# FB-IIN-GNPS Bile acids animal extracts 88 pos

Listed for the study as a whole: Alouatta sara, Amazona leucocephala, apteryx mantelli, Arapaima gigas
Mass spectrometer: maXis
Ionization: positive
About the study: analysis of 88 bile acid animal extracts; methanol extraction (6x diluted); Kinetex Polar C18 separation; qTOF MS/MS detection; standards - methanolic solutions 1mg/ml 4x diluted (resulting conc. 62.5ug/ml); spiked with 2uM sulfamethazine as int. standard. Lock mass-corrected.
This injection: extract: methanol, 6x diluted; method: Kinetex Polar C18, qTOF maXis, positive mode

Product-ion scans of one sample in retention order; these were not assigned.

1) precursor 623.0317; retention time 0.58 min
#1 393.9712: 20
#2 413.9776: 12
#3 415.9727: 12
#4 455.9883: 16
#5 475.9929: 22
#6 477.9904: 39
#7 540.0051: 97
#8 541.0094: 12
#9 558.0170: 33
#10 623.0312: 100

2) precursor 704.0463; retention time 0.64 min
#1 562.0059: 5
#2 644.0112: 100
#3 645.0148: 13
#4 671.2766: 5

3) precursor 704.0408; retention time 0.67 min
#1 175.0065: 5
#2 602.0323: 9
#3 644.0124: 100
#4 645.0137: 21

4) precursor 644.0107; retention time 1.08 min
#1 381.8554: 6
#2 478.0212: 5
#3 518.0023: 7
#4 602.0248: 21
#5 609.0045: 7
#6 644.0125: 100

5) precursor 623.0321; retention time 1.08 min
#1 393.9719: 19
#2 413.9771: 13
#3 415.9734: 13
#4 455.9891: 17
#5 475.9940: 21
#6 477.9894: 34
#7 540.0063: 98
#8 541.0102: 12
#9 558.0165: 30
#10 623.0325: 100

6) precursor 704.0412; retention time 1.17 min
#1 335.9227: 4
#2 434.0370: 4
#3 462.8597: 4
#4 602.0164: 16
#5 603.0426: 4
#6 644.0108: 100
#7 645.0167: 9
#8 646.0147: 4

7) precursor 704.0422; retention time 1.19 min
#1 355.0862: 4
#2 385.9670: 4
#3 582.0269: 4
#4 602.0239: 17
#5 644.0131: 100
#6 645.0151: 8

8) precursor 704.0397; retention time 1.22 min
#1 528.8682: 4
#2 540.0071: 4
#3 602.0261: 17
#4 603.0397: 4
#5 644.0101: 100
#6 645.0156: 6
#7 646.0135: 5

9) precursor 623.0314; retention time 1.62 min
#1 393.9700: 18
#2 413.9774: 12
#3 415.9729: 12
#4 455.9874: 17
#5 475.9946: 20
#6 477.9893: 38
#7 540.0067: 96
#8 541.0078: 11
#9 558.0168: 32
#10 623.0325: 100

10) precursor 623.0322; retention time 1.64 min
#1 393.9710: 17
#2 413.9770: 13
#3 415.9724: 11
#4 455.9874: 17
#5 475.9946: 18
#6 477.9906: 34
#7 540.0067: 95
#8 541.0080: 11
#9 558.0179: 27
#10 623.0320: 100

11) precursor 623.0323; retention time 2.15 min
#1 393.9702: 21
#2 413.9785: 13
#3 415.9710: 12
#4 455.9878: 17
#5 475.9932: 19
#6 477.9905: 36
#7 540.0074: 92
#8 541.0079: 11
#9 558.0178: 31
#10 623.0330: 100

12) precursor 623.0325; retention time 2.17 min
#1 331.9535: 11
#2 393.9706: 18
#3 413.9772: 13
#4 415.9711: 14
#5 455.9878: 18
#6 475.9930: 20
#7 477.9897: 37
#8 540.0068: 96
#9 558.0175: 29
#10 623.0328: 100

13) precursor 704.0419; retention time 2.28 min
#1 248.8275: 4
#2 324.1498: 4
#3 540.0092: 4
#4 543.4988: 4
#5 582.0298: 6
#6 602.0218: 21
#7 644.0108: 100
#8 645.0084: 10
#9 685.9595: 4
#10 686.9873: 4

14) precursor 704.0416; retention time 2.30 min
#1 582.0189: 10
#2 602.0211: 29
#3 643.4636: 6
#4 644.0092: 100
#5 645.0153: 22

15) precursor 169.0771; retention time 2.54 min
#1 115.0553: 12
#2 116.9672: 4
#3 124.0897: 4
#4 141.0559: 6
#5 142.0652: 7
#6 167.0635: 8
#7 169.0763: 100

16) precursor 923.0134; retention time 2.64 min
#1 301.0727: 100
#2 302.0755: 18
#3 303.0737: 8
#4 923.0116: 55

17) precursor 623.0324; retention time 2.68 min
#1 393.9706: 19
#2 413.9767: 12
#3 415.9727: 12
#4 455.9877: 16
#5 475.9926: 21
#6 477.9902: 34
#7 540.0063: 93
#8 541.0104: 12
#9 558.0176: 33
#10 623.0325: 100

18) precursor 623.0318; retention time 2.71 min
#1 393.9713: 19
#2 413.9772: 11
#3 415.9730: 14
#4 455.9886: 18
#5 475.9943: 18
#6 477.9904: 33
#7 540.0065: 88
#8 541.0092: 9
#9 558.0170: 27
#10 623.0324: 100

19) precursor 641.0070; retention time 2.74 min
#1 167.0240: 8
#2 331.9523: 8
#3 457.9795: 9
#4 540.0044: 8
#5 602.0231: 100
#6 603.0239: 13

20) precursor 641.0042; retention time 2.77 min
#1 183.1484: 16
#2 542.8920: 18
#3 602.0227: 100
#4 603.0237: 20

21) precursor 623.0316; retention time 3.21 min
#1 393.9724: 20
#2 413.9761: 12
#3 415.9723: 13
#4 455.9883: 18
#5 475.9938: 20
#6 477.9899: 36
#7 540.0070: 95
#8 541.0084: 11
#9 558.0168: 29
#10 623.0327: 100

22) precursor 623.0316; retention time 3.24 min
#1 393.9712: 21
#2 413.9777: 12
#3 415.9727: 11
#4 455.9860: 20
#5 475.9930: 21
#6 477.9892: 35
#7 540.0065: 100
#8 541.0107: 12
#9 558.0165: 31
#10 623.0321: 99

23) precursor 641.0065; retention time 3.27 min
#1 141.1114: 15
#2 418.9772: 15
#3 544.2741: 14
#4 562.8937: 16
#5 602.0266: 100
#6 603.0283: 36

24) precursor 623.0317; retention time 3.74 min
#1 331.9535: 11
#2 393.9710: 18
#3 413.9765: 13
#4 455.9872: 17
#5 475.9942: 22
#6 477.9893: 38
#7 540.0060: 97
#8 541.0089: 11
#9 558.0170: 29
#10 623.0320: 100

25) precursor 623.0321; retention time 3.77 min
#1 393.9705: 24
#2 413.9773: 15
#3 415.9730: 14
#4 455.9878: 19
#5 475.9933: 22
#6 477.9895: 40
#7 540.0056: 100
#8 541.0106: 12
#9 558.0174: 33
#10 623.0315: 99

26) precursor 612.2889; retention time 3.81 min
#1 294.0317: 4
#2 310.0021: 7
#3 453.2910: 3
#4 471.3077: 12
#5 472.3107: 4
#6 487.2811: 4
#7 576.2682: 6
#8 594.2869: 10
#9 595.2695: 6
#10 612.2866: 100

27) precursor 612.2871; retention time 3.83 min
#1 239.1398: 6
#2 253.1959: 7
#3 294.0290: 12
#4 471.2985: 9
#5 485.2901: 17
#6 522.2639: 6
#7 540.2596: 7
#8 594.2823: 23
#9 595.2888: 10
#10 612.2839: 100

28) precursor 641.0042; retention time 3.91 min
#1 133.0849: 13
#2 149.1293: 12
#3 217.1294: 10
#4 217.9667: 11
#5 325.9976: 12
#6 419.1729: 10
#7 534.9869: 11
#8 586.2095: 11
#9 602.0221: 100
#10 603.0373: 18

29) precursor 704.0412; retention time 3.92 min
#1 429.2275: 5
#2 576.2693: 5
#3 584.2994: 5
#4 608.2639: 6
#5 622.0283: 9
#6 626.2724: 8
#7 644.0114: 100
#8 645.0174: 13
#9 666.2318: 10
#10 702.2052: 7

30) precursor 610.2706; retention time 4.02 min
#1 451.2917: 2
#2 469.2908: 6
#3 485.2757: 3
#4 487.3039: 4
#5 558.2864: 4
#6 574.2608: 5
#7 592.2624: 15
#8 593.2633: 4
#9 608.2319: 4
#10 610.2754: 100

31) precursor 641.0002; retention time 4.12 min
#1 184.1561: 13
#2 397.3135: 13
#3 504.3148: 20
#4 518.2046: 15
#5 552.2192: 16
#6 602.0145: 100
#7 603.0229: 23
#8 603.2243: 28
#9 641.0056: 16

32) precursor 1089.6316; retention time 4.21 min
#1 462.2651: 62
#2 480.2775: 46
#3 498.2873: 33
#4 502.2974: 52
#5 516.2983: 43
#6 520.3085: 49
#7 538.3193: 58
#8 556.3304: 86
#9 574.3406: 100
#10 575.3445: 32

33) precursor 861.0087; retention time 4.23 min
#1 238.0742: 21
#2 255.2103: 17
#3 502.2975: 48
#4 503.3008: 16
#5 520.3084: 46
#6 538.3190: 44
#7 556.3293: 73
#8 557.3326: 23
#9 574.3403: 100
#10 575.3433: 33

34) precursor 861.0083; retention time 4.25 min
#1 238.0747: 25
#2 255.2105: 19
#3 502.2982: 54
#4 503.3013: 18
#5 520.3086: 53
#6 538.3191: 46
#7 556.3295: 75
#8 557.3337: 24
#9 574.3399: 100
#10 575.3429: 32

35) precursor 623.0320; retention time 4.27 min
#1 393.9696: 22
#2 413.9768: 14
#3 415.9720: 14
#4 455.9867: 18
#5 475.9937: 24
#6 477.9890: 37
#7 540.0056: 99
#8 541.0085: 12
#9 558.0161: 34
#10 623.0311: 100

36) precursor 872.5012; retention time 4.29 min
#1 271.2023: 33
#2 471.3090: 88
#3 472.3139: 37
#4 502.2978: 68
#5 520.3085: 59
#6 556.3278: 74
#7 557.3314: 41
#8 574.3351: 91
#9 575.3424: 44
#10 596.3230: 100

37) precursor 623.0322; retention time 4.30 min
#1 331.9537: 13
#2 393.9708: 21
#3 413.9762: 15
#4 415.9717: 13
#5 455.9874: 18
#6 475.9933: 19
#7 477.9889: 37
#8 540.0065: 99
#9 558.0173: 35
#10 623.0319: 100

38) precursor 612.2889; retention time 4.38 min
#1 148.0027: 6
#2 571.2645: 5
#3 573.2560: 7
#4 576.2560: 6
#5 582.2739: 6
#6 592.2454: 7
#7 592.2755: 6
#8 594.2810: 17
#9 610.2688: 42
#10 612.2858: 100

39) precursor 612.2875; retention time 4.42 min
#1 556.2527: 3
#2 571.2672: 6
#3 572.2727: 5
#4 574.2207: 4
#5 589.2599: 4
#6 592.2623: 3
#7 594.2707: 8
#8 595.2896: 4
#9 610.2797: 5
#10 612.2909: 100

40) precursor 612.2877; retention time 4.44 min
#1 127.9808: 2
#2 213.0795: 2
#3 256.0121: 4
#4 558.0426: 2
#5 558.3873: 2
#6 571.2655: 2
#7 594.2731: 6
#8 595.2825: 3
#9 610.2654: 6
#10 612.2862: 100

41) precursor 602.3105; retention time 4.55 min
#1 220.8111: 7
#2 455.3084: 7
#3 488.3276: 7
#4 538.2643: 5
#5 544.2587: 22
#6 545.2706: 9
#7 560.2101: 5
#8 578.2736: 5
#9 600.2905: 21
#10 602.3095: 100

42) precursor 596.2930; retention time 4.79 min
#1 148.0048: 2
#2 526.2966: 3
#3 542.2573: 1
#4 558.2380: 2
#5 560.2696: 3
#6 562.2985: 2
#7 578.2841: 13
#8 579.2877: 3
#9 580.2810: 2
#10 596.2929: 100

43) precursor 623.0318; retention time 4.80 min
#1 393.9700: 21
#2 413.9787: 13
#3 415.9720: 12
#4 455.9862: 18
#5 475.9933: 23
#6 477.9883: 35
#7 540.0055: 100
#8 541.0103: 12
#9 558.0164: 35
#10 623.0305: 98

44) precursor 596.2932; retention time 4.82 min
#1 148.0019: 5
#2 471.3120: 5
#3 526.2910: 7
#4 560.2799: 3
#5 576.2734: 3
#6 578.2806: 11
#7 579.2880: 10
#8 580.2845: 6
#9 594.2812: 17
#10 596.2911: 100

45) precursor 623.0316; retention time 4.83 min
#1 331.9545: 10
#2 393.9706: 21
#3 413.9764: 14
#4 415.9730: 13
#5 455.9874: 20
#6 475.9932: 20
#7 477.9888: 37
#8 540.0064: 93
#9 558.0165: 33
#10 623.0317: 100

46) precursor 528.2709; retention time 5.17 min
#1 250.1142: 4
#2 528.2748: 100

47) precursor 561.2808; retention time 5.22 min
#1 109.0993: 3
#2 142.9403: 46
#3 148.0036: 3
#4 441.3364: 7
#5 442.3431: 3
#6 544.3044: 4
#7 558.3797: 16
#8 559.3801: 8
#9 561.2836: 100

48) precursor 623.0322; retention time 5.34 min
#1 393.9711: 22
#2 413.9775: 13
#3 415.9719: 13
#4 455.9878: 18
#5 475.9937: 21
#6 477.9884: 36
#7 540.0056: 97
#8 541.0087: 12
#9 558.0171: 31
#10 623.0330: 100

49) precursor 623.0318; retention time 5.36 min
#1 331.9543: 14
#2 393.9716: 22
#3 413.9777: 14
#4 415.9726: 15
#5 455.9865: 21
#6 475.9940: 21
#7 477.9897: 37
#8 540.0067: 100
#9 558.0162: 33
#10 623.0317: 95

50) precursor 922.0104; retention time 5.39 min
#1 115.0369: 1
#2 282.2812: 13
#3 283.2798: 5
#4 284.2779: 1
#5 473.3221: 4
#6 606.8409: 1
#7 789.9872: 1
#8 922.0076: 100

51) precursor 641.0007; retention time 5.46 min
#1 331.0103: 32
#2 399.1555: 27
#3 602.0214: 100
#4 640.9992: 39

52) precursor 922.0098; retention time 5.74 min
#1 471.3091: 100
#2 472.3111: 28
#3 473.3211: 6
#4 922.0104: 89

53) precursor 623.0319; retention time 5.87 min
#1 331.9536: 12
#2 393.9706: 21
#3 413.9771: 16
#4 415.9725: 14
#5 455.9872: 18
#6 475.9938: 23
#7 477.9903: 34
#8 540.0060: 100
#9 558.0157: 31
#10 623.0336: 95

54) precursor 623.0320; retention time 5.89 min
#1 331.9529: 12
#2 393.9706: 21
#3 413.9774: 15
#4 415.9718: 13
#5 455.9873: 19
#6 475.9937: 21
#7 477.9896: 38
#8 540.0068: 100
#9 558.0169: 35
#10 623.0324: 96

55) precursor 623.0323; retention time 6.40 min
#1 393.9701: 24
#2 413.9775: 16
#3 415.9728: 12
#4 455.9881: 18
#5 475.9955: 23
#6 477.9892: 42
#7 540.0064: 100
#8 541.0087: 12
#9 558.0172: 33
#10 623.0314: 98

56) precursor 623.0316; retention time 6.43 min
#1 393.9715: 25
#2 413.9757: 16
#3 415.9723: 13
#4 455.9878: 19
#5 475.9947: 22
#6 477.9903: 38
#7 540.0060: 100
#8 541.0106: 12
#9 558.0163: 34
#10 623.0322: 97

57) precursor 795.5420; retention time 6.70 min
#1 184.0688: 6
#2 269.8698: 3
#3 359.1704: 4
#4 377.2880: 3
#5 444.2274: 3
#6 477.9850: 4
#7 592.3762: 3
#8 711.9297: 3
#9 729.9337: 5
#10 795.5421: 100

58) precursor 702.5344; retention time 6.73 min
#1 133.0860: 100
#2 177.1099: 33
#3 184.0756: 29
#4 185.0735: 8
#5 239.1449: 13
#6 265.1649: 9
#7 503.3056: 54
#8 504.3234: 13
#9 643.9967: 8
#10 644.0398: 15

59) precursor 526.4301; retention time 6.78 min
#1 104.1080: 7
#2 133.0863: 100
#3 134.0921: 9
#4 177.1130: 47
#5 184.0772: 8
#6 221.1384: 12
#7 239.1504: 14
#8 283.1752: 18
#9 327.2007: 63
#10 328.2038: 12

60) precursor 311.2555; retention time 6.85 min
#1 109.1071: 4
#2 147.1144: 3
#3 181.8663: 3
#4 285.1760: 3
#5 303.1796: 8
#6 309.1638: 3
#7 309.3322: 10
#8 311.2548: 100
